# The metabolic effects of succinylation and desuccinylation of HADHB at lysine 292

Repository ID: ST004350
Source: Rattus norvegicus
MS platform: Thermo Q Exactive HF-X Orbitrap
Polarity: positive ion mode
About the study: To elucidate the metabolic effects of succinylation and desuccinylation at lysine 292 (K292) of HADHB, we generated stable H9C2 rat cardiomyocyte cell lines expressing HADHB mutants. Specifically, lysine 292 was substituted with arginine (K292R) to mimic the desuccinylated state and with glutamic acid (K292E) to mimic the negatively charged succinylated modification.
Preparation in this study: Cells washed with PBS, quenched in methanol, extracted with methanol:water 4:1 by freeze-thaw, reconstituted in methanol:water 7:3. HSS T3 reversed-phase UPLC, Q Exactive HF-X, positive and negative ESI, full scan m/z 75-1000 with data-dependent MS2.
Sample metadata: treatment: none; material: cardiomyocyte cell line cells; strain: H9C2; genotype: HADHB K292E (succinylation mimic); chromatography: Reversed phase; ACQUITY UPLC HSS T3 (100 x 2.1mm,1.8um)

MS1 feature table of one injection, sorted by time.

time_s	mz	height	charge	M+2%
8	80.0500	1.1e7	-	-
11	85.0766	1.7e6	-	-
13	80.0500	9.9e6	-	-
21	80.0500	1.1e7	-	-
31	80.0500	9.7e6	-	-
32	76.0400	5.3e6	-	-
32	85.0765	2.7e6	-	-
34	80.0501	1.0e7	-	-
34	164.1039	1.2e6	-	-
35	142.0354	6.1e6	-	-
35	184.0458	4.9e6	1	15
35	83.5364	2.1e6	-	-
35	202.0558	1.1e6	-	-
36	229.0993	9.5e6	3	-
36	132.0771	6.6e6	-	-
36	158.7846	6.5e6	3	-
36	94.5464	5.6e6	-	-
36	95.0445	5.5e6	-	-
36	110.5223	4.7e6	-	-
36	458.7037	3.8e6	-	-
36	343.1443	3.7e6	-	-
36	109.0227	3.3e6	-	-
36	153.0111	2.8e6	-	-
36	100.0250	2.8e6	-	-
36	124.0244	2.6e6	-	-
36	152.9949	2.1e6	-	-
36	164.0664	2.1e6	-	-
36	225.0715	2.1e6	-	-
36	229.0269	2.0e6	-	-
36	141.0506	2.0e6	-	-
36	199.9991	1.9e6	-	-
36	82.0146	1.7e6	-	-
36	83.0380	1.7e6	-	-
36	97.5147	1.6e6	-	-
36	237.6731	1.6e6	-	-
36	156.9781	1.5e6	-	-
36	168.4444	1.5e6	-	-
36	180.6209	1.4e6	-	-
36	125.0383	1.4e6	-	-
36	158.1654	1.4e6	-	-
